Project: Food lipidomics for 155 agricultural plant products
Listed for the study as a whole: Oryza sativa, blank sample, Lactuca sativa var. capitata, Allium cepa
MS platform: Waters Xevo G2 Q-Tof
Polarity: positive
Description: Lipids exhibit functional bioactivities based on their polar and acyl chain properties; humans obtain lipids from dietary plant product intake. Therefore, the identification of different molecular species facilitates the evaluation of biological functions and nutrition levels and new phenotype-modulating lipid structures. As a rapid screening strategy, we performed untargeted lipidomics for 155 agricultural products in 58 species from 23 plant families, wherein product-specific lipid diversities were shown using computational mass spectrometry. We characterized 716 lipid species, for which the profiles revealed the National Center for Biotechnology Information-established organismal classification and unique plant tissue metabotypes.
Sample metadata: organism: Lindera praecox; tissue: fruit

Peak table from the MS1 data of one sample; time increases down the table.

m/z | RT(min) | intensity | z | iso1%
279.163 | 12.28 | 3.2e2 | - | -
155.117 | 12.28 | 3.2e2 | - | -
149.021 | 12.28 | 6.4e2 | - | -
695.456 | 12.28 | 6.4e2 | - | -
982.277 | 12.28 | 4.9e2 | 2 | 61
142.124 | 12.29 | 3.6e2 | - | -
872.587 | 12.29 | 3.2e2 | - | -
980.771 | 12.29 | 3.8e2 | - | -
199.174 | 12.29 | 3.6e2 | - | -
207.161 | 12.30 | 4.2e2 | - | -
190.960 | 12.30 | 4.9e2 | - | -
128.111 | 12.30 | 4.2e2 | - | -
719.466 | 12.30 | 3.6e2 | - | -
392.290 | 12.30 | 3.2e2 | - | -
871.589 | 12.31 | 3.8e2 | - | -
690.499 | 12.31 | 9.0e2 | - | -
1523.387 | 12.31 | 6.7e2 | - | -
170.131 | 12.31 | 8.5e2 | - | -
151.120 | 12.31 | 6.1e2 | - | -
183.149 | 12.32 | 5.9e2 | - | -
171.150 | 12.32 | 4.2e2 | - | -
155.119 | 12.32 | 3.7e2 | - | -
199.166 | 12.32 | 3.5e2 | - | -
691.517 | 12.33 | 5.3e2 | 1 | 35
427.367 | 12.33 | 5.1e2 | - | -
981.278 | 12.33 | 4.4e2 | 2 | 127
167.037 | 12.34 | 3.6e2 | - | -
715.491 | 12.34 | 3.6e2 | - | -
111.093 | 12.35 | 5.2e2 | - | -
139.122 | 12.35 | 5.5e2 | - | -
125.109 | 12.35 | 5.0e2 | - | -
872.574 | 12.35 | 4.5e2 | - | -
177.057 | 12.35 | 3.7e2 | - | -
712.481 | 12.35 | 3.6e2 | - | -
170.132 | 12.36 | 5.6e2 | - | -
190.960 | 12.36 | 4.9e2 | - | -
872.552 | 12.36 | 3.9e2 | - | -
185.114 | 12.36 | 3.6e2 | - | -
1522.371 | 12.36 | 3.6e2 | - | -
691.504 | 12.36 | 3.5e2 | - | -
1432.298 | 12.37 | 4.2e2 | - | -
980.779 | 12.37 | 2.9e2 | - | -
716.511 | 12.37 | 4.6e2 | - | -
690.504 | 12.38 | 1.2e3 | - | -
279.164 | 12.38 | 2.9e2 | - | -
188.961 | 12.38 | 1.0e3 | - | -
149.025 | 12.39 | 7.1e2 | - | -
128.109 | 12.39 | 5.6e2 | - | -
695.447 | 12.39 | 3.9e2 | - | -
673.484 | 12.40 | 4.7e2 | - | -
715.503 | 12.40 | 3.9e2 | - | -
575.499 | 12.40 | 4.1e2 | - | -
690.498 | 12.41 | 1.2e3 | - | -
128.108 | 12.41 | 5.5e2 | - | -
155.113 | 12.41 | 4.7e2 | - | -
719.458 | 12.41 | 3.7e2 | - | -
111.095 | 12.41 | 4.8e2 | - | -
129.099 | 12.41 | 3.2e2 | - | -
188.198 | 12.41 | 3.1e2 | - | -
137.110 | 12.42 | 3.2e2 | - | -
427.357 | 12.43 | 5.2e2 | - | -
183.152 | 12.43 | 4.4e2 | - | -
691.504 | 12.44 | 8.8e2 | - | -
688.481 | 12.44 | 3.2e2 | - | -
190.962 | 12.44 | 6.5e2 | - | -
111.092 | 12.45 | 6.8e2 | - | -
391.287 | 12.45 | 1.1e3 | - | -
151.125 | 12.45 | 6.0e2 | - | -
147.935 | 12.45 | 5.6e2 | - | -
170.134 | 12.45 | 4.9e2 | - | -
139.122 | 12.45 | 4.6e2 | - | -
149.930 | 12.46 | 8.3e2 | - | -
327.082 | 12.46 | 3.6e2 | - | -
600.491 | 12.47 | 3.8e2 | - | -
301.213 | 12.47 | 6.0e2 | - | -
149.938 | 12.47 | 4.5e2 | - | -
392.282 | 12.47 | 2.9e2 | - | -
167.033 | 12.48 | 3.2e2 | - | -
576.500 | 12.48 | 3.8e2 | - | -
170.130 | 12.49 | 1.2e3 | - | -
155.119 | 12.49 | 6.5e2 | - | -
427.379 | 12.49 | 3.8e2 | - | -
169.135 | 12.50 | 1.0e3 | - | -
871.554 | 12.50 | 3.2e2 | - | -
575.508 | 12.50 | 3.8e2 | - | -
871.570 | 12.51 | 3.7e2 | - | -
114.088 | 12.51 | 3.1e2 | - | -
125.108 | 12.51 | 5.4e2 | - | -
156.142 | 12.51 | 3.1e2 | - | -
171.149 | 12.51 | 4.5e2 | - | -
147.933 | 12.52 | 9.6e2 | - | -
691.508 | 12.52 | 5.5e2 | - | -
695.449 | 12.52 | 4.7e2 | - | -
129.105 | 12.52 | 4.2e2 | - | -
171.153 | 12.53 | 6.5e2 | - | -
695.463 | 12.54 | 5.2e2 | - | -
697.493 | 12.54 | 3.0e2 | - | -
183.150 | 12.55 | 4.1e2 | - | -
690.486 | 12.55 | 9.4e2 | - | -
715.510 | 12.55 | 5.5e2 | - | -
